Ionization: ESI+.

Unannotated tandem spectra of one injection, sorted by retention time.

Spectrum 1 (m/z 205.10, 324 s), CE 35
188.10 (999)

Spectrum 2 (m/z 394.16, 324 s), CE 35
265.11 (999), 248.03 (346), 319.17 (71), 162.09 (55), 376.21 (24)

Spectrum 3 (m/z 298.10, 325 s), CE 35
136.05 (999), 163.01 (56)

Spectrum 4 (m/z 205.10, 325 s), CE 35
188.06 (999)

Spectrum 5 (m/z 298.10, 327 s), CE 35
136.01 (999), 163.10 (59)

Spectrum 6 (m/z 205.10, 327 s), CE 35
188.07 (999)

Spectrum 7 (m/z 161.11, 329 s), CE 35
144.09 (999)

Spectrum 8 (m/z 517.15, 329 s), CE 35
163.07 (999), 324.88 (644), 324.17 (98), 307.09 (73), 386.02 (21)

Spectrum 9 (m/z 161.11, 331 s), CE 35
144.08 (999)

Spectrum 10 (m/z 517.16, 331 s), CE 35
163.02 (999), 325.03 (586), 324.40 (169), 307.12 (87)

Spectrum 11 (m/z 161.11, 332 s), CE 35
144.10 (999)

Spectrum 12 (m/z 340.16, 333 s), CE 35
160.98 (999), 142.97 (316), 269.13 (127), 178.09 (111), 125.13 (94), 322.11 (86), 322.86 (59), 180.06 (43), 286.98 (28)

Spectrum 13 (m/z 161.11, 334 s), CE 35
144.03 (999)

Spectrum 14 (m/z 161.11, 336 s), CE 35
144.06 (999)

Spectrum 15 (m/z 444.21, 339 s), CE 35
324.90 (999), 264.99 (261), 162.99 (177), 288.92 (94), 144.99 (82), 264.39 (56), 271.08 (54), 282.11 (48), 247.13 (47)

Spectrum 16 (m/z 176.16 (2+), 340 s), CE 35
167.61 (999), 203.23 (228), 148.98 (93), 159.13 (71), 121.06 (24), 73.05 (23)

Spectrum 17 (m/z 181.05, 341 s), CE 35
163.08 (999)

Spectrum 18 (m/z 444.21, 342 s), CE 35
324.85 (999), 264.92 (295), 162.98 (162), 288.90 (91), 145.11 (69), 247.18 (52), 271.00 (52), 264.32 (40), 398.13 (33), 342.10 (31), 282.15 (29)

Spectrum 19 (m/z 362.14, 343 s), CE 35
182.97 (999), 165.01 (610), 249.02 (486), 308.97 (293), 291.04 (260), 344.83 (227), 123.00 (222), 180.11 (178), 231.03 (101), 200.09 (83), 272.98 (77), 326.89 (73), 225.02 (58), 344.14 (34)

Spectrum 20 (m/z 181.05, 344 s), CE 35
163.06 (999)

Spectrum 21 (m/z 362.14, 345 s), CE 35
182.96 (999), 165.02 (649), 249.04 (529), 291.07 (272), 309.12 (258), 344.97 (248), 123.01 (232), 180.06 (199), 273.15 (110), 231.07 (102), 200.02 (90), 225.18 (62), 327.03 (56), 308.43 (55), 344.23 (54), 266.94 (29), 207.02 (27)

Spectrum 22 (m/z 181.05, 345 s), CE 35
163.08 (999)

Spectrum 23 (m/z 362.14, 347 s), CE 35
182.88 (999), 165.05 (616), 248.98 (456), 308.95 (274), 291.03 (241), 123.14 (201), 345.01 (200), 179.99 (170), 231.02 (82), 200.09 (79), 273.18 (77), 344.36 (73), 326.97 (55), 225.03 (51), 266.94 (24), 207.12 (21)

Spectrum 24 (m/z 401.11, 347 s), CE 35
303.16 (999)

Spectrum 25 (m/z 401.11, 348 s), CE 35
303.14 (999), 282.05 (22)

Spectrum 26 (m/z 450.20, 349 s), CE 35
270.84 (999), 324.86 (938), 253.07 (440), 270.21 (145), 235.12 (141), 217.16 (136), 432.53 (113), 163.01 (94), 252.34 (83), 160.99 (73), 288.90 (61), 145.07 (46), 171.10 (43), 157.13 (27)

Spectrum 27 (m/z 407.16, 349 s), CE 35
245.14 (999), 332.16 (28)

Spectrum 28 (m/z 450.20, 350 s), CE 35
324.91 (999), 270.86 (979), 252.88 (501), 235.09 (137), 217.11 (137), 270.18 (121), 432.62 (100), 162.97 (85), 160.92 (75), 289.02 (55), 145.09 (51), 252.04 (51), 171.15 (41), 431.77 (28), 157.14 (25), 199.11 (20)

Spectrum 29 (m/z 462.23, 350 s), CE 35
426.78 (999), 444.58 (925), 265.18 (693), 425.93 (149), 443.60 (87), 300.18 (37)

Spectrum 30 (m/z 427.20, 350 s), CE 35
265.15 (999), 247.11 (73), 381.17 (59), 409.10 (46), 367.02 (21)

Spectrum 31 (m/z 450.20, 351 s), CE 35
270.75 (999), 324.95 (870), 252.95 (387), 235.02 (114), 432.62 (105), 217.15 (100), 163.02 (67), 160.89 (57), 252.31 (55), 289.05 (53), 145.00 (41), 171.16 (30)

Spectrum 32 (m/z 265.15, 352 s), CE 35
248.17 (999), 177.10 (665), 246.98 (657), 206.13 (163), 114.08 (102), 175.18 (74), 203.12 (74), 115.07 (68), 229.15 (68), 152.09 (61), 217.21 (54), 235.15 (43), 187.13 (34), 89.13 (33), 201.14 (31), 193.06 (29), 135.09 (28), 219.17 (25), 137.00 (24), 161.18 (22), 157.18 (21), 211.19 (20)

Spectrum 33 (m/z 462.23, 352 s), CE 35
426.79 (999), 444.63 (958), 265.12 (701), 443.72 (173), 426.00 (156), 300.27 (61), 425.34 (37), 307.98 (26), 452.93 (21)

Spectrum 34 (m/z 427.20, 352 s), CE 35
265.06 (999), 381.00 (105), 409.02 (72), 247.11 (65), 366.91 (25), 306.12 (21)

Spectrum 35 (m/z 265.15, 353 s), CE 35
248.15 (999), 177.02 (674), 247.01 (491), 206.16 (183), 114.06 (109), 115.07 (68), 152.07 (66), 203.12 (53), 229.16 (49), 175.15 (48), 217.12 (43), 89.11 (36), 235.21 (29), 187.19 (29), 98.14 (26), 193.10 (26), 201.17 (23), 137.13 (21), 135.12 (21)

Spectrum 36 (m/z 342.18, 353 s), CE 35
324.61 (999), 162.96 (533), 323.53 (69), 117.03 (60)

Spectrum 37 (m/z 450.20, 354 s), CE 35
270.87 (999), 324.97 (989), 252.96 (483), 432.66 (183), 270.26 (176), 235.04 (137), 217.18 (124), 162.96 (76), 321.24 (71), 160.90 (66), 251.93 (59), 288.90 (52), 144.97 (38), 157.11 (31), 171.16 (30), 288.11 (26), 431.54 (23), 199.17 (23)

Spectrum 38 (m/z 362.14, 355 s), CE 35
182.95 (999), 248.95 (604), 344.85 (579), 165.13 (478), 308.98 (378), 291.07 (285), 180.06 (261), 200.07 (130), 123.10 (121), 231.05 (105), 344.22 (93), 273.06 (85), 326.92 (72), 225.03 (59), 207.06 (26), 266.90 (25)

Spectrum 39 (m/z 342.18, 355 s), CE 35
324.65 (999), 163.04 (493), 323.66 (114), 116.94 (39), 297.25 (30)

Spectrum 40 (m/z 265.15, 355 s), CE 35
248.14 (999), 247.03 (735), 177.07 (699), 206.22 (195), 114.07 (98), 163.02 (93), 115.11 (82), 229.13 (82), 203.11 (69), 175.17 (68), 152.18 (64), 217.18 (60), 235.08 (50), 166.13 (49), 187.20 (39), 89.06 (38), 137.13 (37), 145.08 (33), 219.18 (30), 201.24 (30), 193.16 (29), 97.94 (28)

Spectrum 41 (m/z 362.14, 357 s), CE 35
182.93 (999), 344.82 (406), 248.98 (301), 308.93 (300), 165.17 (291), 291.06 (166), 180.13 (140), 344.03 (84), 200.04 (76), 123.14 (72), 137.08 (60), 231.02 (50), 133.18 (44), 273.13 (44), 225.10 (38), 327.14 (30), 207.12 (20)

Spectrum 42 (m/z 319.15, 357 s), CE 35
277.20 (999), 284.18 (729), 302.06 (183), 301.14 (167), 259.20 (31), 290.94 (24)

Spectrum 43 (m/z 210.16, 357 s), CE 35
192.09 (999), 95.04 (757), 112.15 (435), 164.11 (21)

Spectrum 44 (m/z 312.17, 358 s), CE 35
294.83 (999), 277.16 (61), 284.05 (55), 162.88 (50), 293.73 (40), 246.16 (33)

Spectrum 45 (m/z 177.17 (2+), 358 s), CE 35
168.69 (999), 203.21 (202), 151.07 (132), 160.28 (24)

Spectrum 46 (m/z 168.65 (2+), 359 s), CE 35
160.24 (999), 279.25 (29)

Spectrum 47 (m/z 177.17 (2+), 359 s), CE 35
168.69 (999), 203.25 (182), 151.13 (129)

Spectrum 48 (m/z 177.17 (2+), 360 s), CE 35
168.70 (999), 203.23 (199), 151.10 (129), 160.28 (28)

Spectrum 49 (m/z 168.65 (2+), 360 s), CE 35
160.24 (999), 279.27 (28)

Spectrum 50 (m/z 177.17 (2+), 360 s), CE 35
168.70 (999), 203.20 (202), 151.12 (128)

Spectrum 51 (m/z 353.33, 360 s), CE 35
279.24 (999), 129.17 (332), 208.20 (274), 335.39 (212), 112.11 (150), 207.20 (134), 336.37 (124), 203.31 (48)

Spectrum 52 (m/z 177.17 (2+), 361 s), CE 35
168.80 (999), 203.21 (131), 151.08 (84)

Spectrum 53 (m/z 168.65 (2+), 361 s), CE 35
160.14 (999), 279.22 (40)

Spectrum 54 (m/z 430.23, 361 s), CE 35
250.82 (999), 324.93 (340), 162.93 (220), 412.63 (168), 145.04 (120), 353.36 (36), 127.11 (23), 411.65 (21)

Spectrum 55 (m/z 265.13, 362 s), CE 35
162.91 (999), 255.96 (519), 247.08 (490), 145.01 (273), 248.15 (87), 256.77 (66), 127.05 (54), 177.08 (53), 84.97 (41), 115.09 (37), 228.93 (34)

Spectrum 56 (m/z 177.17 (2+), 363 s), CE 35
168.66 (999), 203.22 (195), 151.12 (134), 160.26 (27), 145.07 (22)

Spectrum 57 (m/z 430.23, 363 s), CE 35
250.91 (999), 324.90 (369), 162.94 (234), 412.55 (202), 145.04 (130), 250.21 (112), 353.44 (47), 127.07 (25)

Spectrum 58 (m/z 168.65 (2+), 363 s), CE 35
160.31 (999), 279.27 (27)

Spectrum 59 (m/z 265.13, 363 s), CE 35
162.89 (999), 247.04 (539), 256.06 (349), 144.99 (277), 248.14 (67), 126.98 (59), 177.11 (54), 256.71 (43), 229.05 (38), 115.14 (37), 85.05 (37)

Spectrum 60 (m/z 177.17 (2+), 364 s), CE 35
168.68 (999), 203.22 (194), 151.15 (130), 145.14 (33), 160.21 (21)

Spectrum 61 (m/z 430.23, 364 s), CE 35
250.90 (999), 325.00 (346), 163.00 (257), 412.70 (241), 250.29 (173), 145.07 (112), 324.37 (56), 353.40 (46), 127.04 (25)

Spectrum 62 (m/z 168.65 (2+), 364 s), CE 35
160.24 (999), 279.26 (32)

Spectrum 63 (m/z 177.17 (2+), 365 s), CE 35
169.41 (999), 203.18 (71), 204.23 (60), 151.11 (40), 152.13 (30), 160.92 (30), 146.17 (24)
